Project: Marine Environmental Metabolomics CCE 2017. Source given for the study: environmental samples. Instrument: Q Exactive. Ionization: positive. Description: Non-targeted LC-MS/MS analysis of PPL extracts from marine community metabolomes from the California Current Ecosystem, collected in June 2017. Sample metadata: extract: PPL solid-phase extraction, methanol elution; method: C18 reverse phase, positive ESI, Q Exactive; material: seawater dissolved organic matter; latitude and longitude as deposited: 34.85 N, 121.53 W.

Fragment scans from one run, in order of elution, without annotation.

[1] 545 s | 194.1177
**dominant** 194.1177
**intermediate** 135.0442	177.1150
**minor** 107.0493	149.0598	162.0913	176.1068

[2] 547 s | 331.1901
**dominant** 331.1903
**intermediate** 107.0855	147.1170	171.1171	225.1278	267.1747	271.1331	271.1691	285.1490	285.1849	295.1683	299.1639	313.1432	313.1797

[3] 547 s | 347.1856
**dominant** 347.1852
**intermediate** 119.0858	145.1015	183.1168	237.1633	255.1742	265.1586	269.1537	283.1690	287.1639	301.1799	311.1644	315.1587	329.1751

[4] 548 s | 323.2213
**dominant** 121.1013	133.1014	147.1170	213.1640	231.1746	323.2222
**intermediate** 91.0543	93.0700	105.0700	119.0857	131.0857	135.1169	145.1014	171.1169

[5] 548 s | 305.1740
**dominant** 287.1641	305.1737
**intermediate** 91.0543	93.0701	105.0699	107.0860	131.0857	133.1013	147.1170	163.0757	171.1168	213.1641	241.1584	259.1697

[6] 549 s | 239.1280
**dominant** 165.0913
**intermediate** 239.1284
**minor** 119.0858	137.0969	179.1070	207.1021

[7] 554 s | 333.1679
**dominant** 333.1675
**intermediate** 315.1961
**minor** 107.0856	133.1013	145.1013	157.1015	159.1171	171.1170	185.1331	241.1226	273.1505	273.1843	287.2006	315.1581

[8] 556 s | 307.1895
**dominant** 307.1895
**intermediate** 231.1379	243.1738	261.1847	271.1689	289.1793
**minor** 121.1013	123.1164	133.1014	159.1173	167.0707	187.1117	191.1067	247.1691

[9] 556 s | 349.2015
**dominant** 257.1538	285.1853	303.1952	331.1907	349.2012
**intermediate** 107.0858	171.1170	187.1122	193.0861	211.1494	229.1225	271.1686	275.1642	313.1797

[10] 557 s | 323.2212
**dominant** 133.1014	147.1170	213.1642	231.1748	323.2206
**intermediate** 91.0543	93.0700	105.0700	119.0858	121.1013	131.0858	135.1170	145.1013	171.1172

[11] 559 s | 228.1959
**dominant** 95.0856	109.1013	175.1484
**intermediate** 81.0701	83.0858	93.0700	97.1013	111.0806	119.0857	133.1013	147.1169	151.1483	193.1590	228.1967

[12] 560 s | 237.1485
**dominant** 113.0235
**intermediate** 85.0286	125.1326	237.1483
**minor** 83.0859	95.0857	121.1016	137.0599	155.0708	173.1330	219.1382

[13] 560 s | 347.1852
**dominant** 347.1847
**intermediate** 171.1170	187.1113	197.1331	201.1275	227.1075	241.1591	255.1387	269.1530	283.1689	287.1638	301.1791	315.1584	329.1742

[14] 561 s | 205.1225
**dominant** 205.1225
**intermediate** 159.1171	187.1121
**minor** 95.0491	99.0441	107.0856	113.9639	119.0858	131.0855	131.9743	135.1172	145.1011	163.1119	177.1271

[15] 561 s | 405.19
**dominant** 405.1895
**intermediate** 133.1014	313.1804	327.1588	387.2172
**minor** 157.1009	225.1280	285.1480	327.1934	345.1703	369.1684	369.2085	373.1663	373.2035

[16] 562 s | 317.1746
**dominant** 317.1742
**intermediate** 101.0599	107.0856	119.0859	171.1169	183.1168	197.1331	211.1484	243.1383	257.1173	257.1526	271.1694	299.1640	299.2007

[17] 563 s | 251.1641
**dominant** 109.1014	233.1540
**intermediate** 95.0856	105.0700	119.0859	123.1172	133.1015	151.0756	177.0914	189.1642	191.1071	251.1634
**minor** 209.2098	215.1432

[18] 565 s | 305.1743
**dominant** 305.1743
**intermediate** 109.0648	157.1013	159.1171	171.1175	185.1327	199.1121	213.0912	213.1266	227.1440	241.1582	245.1531	259.1692	287.1641

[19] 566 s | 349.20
**dominant** 349.2007
**intermediate** 95.0856	119.0857	131.0856	145.1014	215.1071	229.1228	271.1687	285.1848	303.1948	313.1794	317.1751	331.1532	331.1906

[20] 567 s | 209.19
**dominant** 153.1275	209.1901
**intermediate** 83.0857	84.9599	95.0856	107.0857	109.1013	121.1011	125.0962	135.1168	167.1430
**minor** 85.1014	111.0803	191.1792

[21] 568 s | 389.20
**dominant** 389.1947
**intermediate** 311.1635
**minor** 107.0857	119.0856	237.1279	283.1347	283.1686	297.1476	329.1741	343.2285	353.1732	357.1680	371.1842	371.2235

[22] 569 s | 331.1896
**dominant** 331.1897
**intermediate** 81.0701	171.1168	183.1167	185.1325	211.1123	211.1482	213.1283	229.1225	255.1381	271.1353	271.1685	285.1849	313.1792

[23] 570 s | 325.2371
**dominant** 81.0700	93.0700	95.0855	121.1013	135.1169	149.1327	215.1797	233.1901
**intermediate** 79.0544	107.0856	109.1011	147.1168	159.1170	173.1326

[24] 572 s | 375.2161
**dominant** 375.2160
**intermediate** 95.0855	119.0853	121.1010	131.0858	133.1014	173.0962	177.0905	191.1068	219.1012	237.1101	269.1531	343.1538	357.2054

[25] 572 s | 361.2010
**dominant** 361.2006
**intermediate** 93.0698	107.0857	119.0857	145.1015	157.1016	183.1168	213.1276	269.1533	283.1691	301.1779	315.1958	329.1742	343.1903

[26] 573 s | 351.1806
**dominant** 81.0700	107.0856	121.1012	159.1170	171.1171	173.0958	185.1321	231.1378	259.1326	273.1483	273.1849	319.1539	333.2066	351.1849

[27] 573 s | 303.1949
**dominant** 303.1951
**intermediate** 95.0855	107.0855	123.0809	133.1013	151.0756	161.0964	171.1170	197.1329	229.1225	243.1382	257.1540	285.1487	285.1846

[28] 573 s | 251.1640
**dominant** 219.1382
**intermediate** 145.1013	173.1326
**minor** 131.0856	191.1431	251.1632

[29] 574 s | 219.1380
**dominant** 173.1327	219.1382
**intermediate** 131.0857	145.1013	159.1171	191.1433
**minor** 105.0698	119.0856	133.1011	147.1168	159.0807	173.0971	177.0907	201.1275

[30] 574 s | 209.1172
**dominant** 191.1067
**intermediate** 209.1172
**minor** 84.9599	93.0699	107.0856	117.9595	121.0647	121.1011	135.0806	135.1167	149.0962	149.1325	153.0909	191.1432

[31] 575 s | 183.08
**dominant** 105.0336
**intermediate** 113.9638	131.9743	159.9692	183.0806
**minor** 90.9476	95.0492	141.9586

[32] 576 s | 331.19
**dominant** 331.1894
**intermediate** 119.0855	133.1012	157.1013	161.0965	183.1170	185.1325	197.1328	253.1588	271.1326	271.1689	285.1848	313.1440	313.1792

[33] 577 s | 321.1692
**dominant** 133.1012	303.1586	321.1692
**intermediate** 83.0493	119.0856	145.1017	159.1168	161.0964	201.1272	243.1378	261.1484	285.1483	289.1434	303.1948

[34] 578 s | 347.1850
**dominant** 347.1843
**intermediate** 107.0856	157.1017	185.1328	199.1120	213.0915	227.1432	241.1223	269.1533	287.1637	301.1793	315.1587	329.1743	329.2118

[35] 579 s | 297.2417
**dominant** 95.0856	107.0857	121.1013	135.1169	279.2314
**intermediate** 81.0701	83.0857	93.0700	109.1013	111.0806	119.0856	135.0804	191.1794	209.1903

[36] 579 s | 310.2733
**dominant** 81.0701	292.2634
**intermediate** 79.0544	86.0602	93.0700	95.0856	107.0855	109.1013	121.1014	123.1168	131.0856	135.1169	145.1012	179.1798

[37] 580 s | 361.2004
**dominant** 361.2003
**intermediate** 95.0857	107.0853	135.0803	157.1012	171.1170	199.1115	213.1276	269.1534	283.1687	301.1429	301.1792	329.1750	343.1909

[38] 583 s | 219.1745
**dominant** 219.1746
**intermediate** 173.1328	203.1432
**minor** 105.0699	107.0854	119.0858	121.1009	131.0854	145.1013	159.0805	159.1169	161.0964	175.1479	201.1281

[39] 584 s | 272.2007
**dominant** 272.2007
**intermediate** 174.1279	199.1357	214.1592
**minor** 197.1325	215.1674

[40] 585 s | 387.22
**dominant** 387.2160
**intermediate** 107.0857	157.1015	355.1902	369.2057
**minor** 133.1016	207.1166	209.1331	225.1297	239.1416	309.1486	309.1830	327.1595	355.1528

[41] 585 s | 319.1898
**dominant** 319.1893
**intermediate** 95.0856	107.0855	145.1013	157.1013	171.1166	185.1327	199.1120	203.1069	213.1266	259.1706	273.1844	287.1642	301.1796

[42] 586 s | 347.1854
**dominant** 347.1844
**intermediate** 105.0700	121.1013	145.1017	159.1174	171.1170	189.0909	227.1432	269.1539	287.1643	301.1799	311.1630	315.1582	329.1750

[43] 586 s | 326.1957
**dominant** 111.0806
**intermediate** 97.0648	179.1075	207.1018	309.1698
**minor** 95.0857	119.0855	121.1014	186.2215	189.0919	225.1128	277.1463	291.1938

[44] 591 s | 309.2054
**dominant** 115.0391	193.1227	221.1171	281.2105
**intermediate** 133.1013	137.0600	151.1118	153.0548	165.0549	175.1116	179.1071	197.0813	249.1850	253.1429

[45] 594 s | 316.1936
**dominant** 169.1047	215.1104	232.1367
**intermediate** 149.0599	150.0632	186.1311	270.1888
**minor** 88.0760	102.0913	105.0335	127.0578	135.1167	157.1044	316.1965

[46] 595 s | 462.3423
**dominant** 104.1070	462.3429
**intermediate** 132.1020

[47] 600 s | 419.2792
**dominant** 419.2803
**intermediate** 181.1225	209.1175
**minor** 97.1014	109.1013	113.0597	125.0960	137.0962	139.1118	153.1279	180.1145	191.1069	221.1539	321.1693

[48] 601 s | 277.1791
**dominant** 147.0442	165.0549
**intermediate** 203.1068	221.1176
**minor** 259.1694	277.1794

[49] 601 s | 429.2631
**dominant** 95.0857	107.0856	109.1013	121.1012	133.1010	213.1644	276.2684	411.2528
**intermediate** 105.0698	109.0649	119.0860	161.0961	173.1323	379.2273

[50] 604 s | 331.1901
**dominant** 331.1895
**intermediate** 95.0857	107.0856	169.1016	171.1168	183.1171	211.1484	239.1435	253.1582	271.1689	285.1847	299.1638	313.1801	313.2181

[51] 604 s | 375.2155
**dominant** 375.2151
**intermediate** 315.1587	343.1897	357.2054
**minor** 81.0702	93.0700	95.0856	109.0649	109.1012	119.0856	131.0856	159.1173	173.0961	219.1380

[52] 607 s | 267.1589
**dominant** 193.1225
**intermediate** 151.0756	235.1328	267.1578
**minor** 81.0701	85.0650	95.0856	107.0851	109.0649	119.0859	249.1853

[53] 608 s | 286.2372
**dominant** 156.1021
**intermediate** 128.1071	174.1126
**minor** 286.2375

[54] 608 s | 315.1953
**dominant** 187.1119	229.1953	297.1843	315.1948
**intermediate** 173.1327	199.1120	269.1898
**minor** 131.0859	145.1012	171.1170	195.1172	213.1278	227.1436	241.1237

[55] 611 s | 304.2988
**dominant** 304.2994
**intermediate** 91.0543	212.2374

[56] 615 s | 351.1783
**dominant** 351.1783
**minor** 95.0858	97.0649	105.0702	107.0863	119.0860	121.1013	133.1014	145.1017	157.1012	173.0961	199.1119	227.1423	279.1561

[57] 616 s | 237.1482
**dominant** 219.1383
**intermediate** 237.1474
**minor** 81.0701	95.0856	107.0856	121.1014	135.0804	172.9778	191.1429

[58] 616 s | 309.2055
**dominant** 115.0391	193.1225	221.1172	281.2109
**intermediate** 83.0858	85.0286	119.0856	133.1014	137.0600	165.0548	175.1120	179.1068	249.1848	253.1432

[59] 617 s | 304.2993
**dominant** 304.2994
**intermediate** 91.0543	212.2374
**minor** 80.0498

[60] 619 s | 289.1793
**dominant** 289.1792
**intermediate** 81.0702	95.0856	107.0858	121.1014	159.1163	171.1175	201.1273	213.1281	229.1228	229.1591	231.1395	261.1841	271.1695
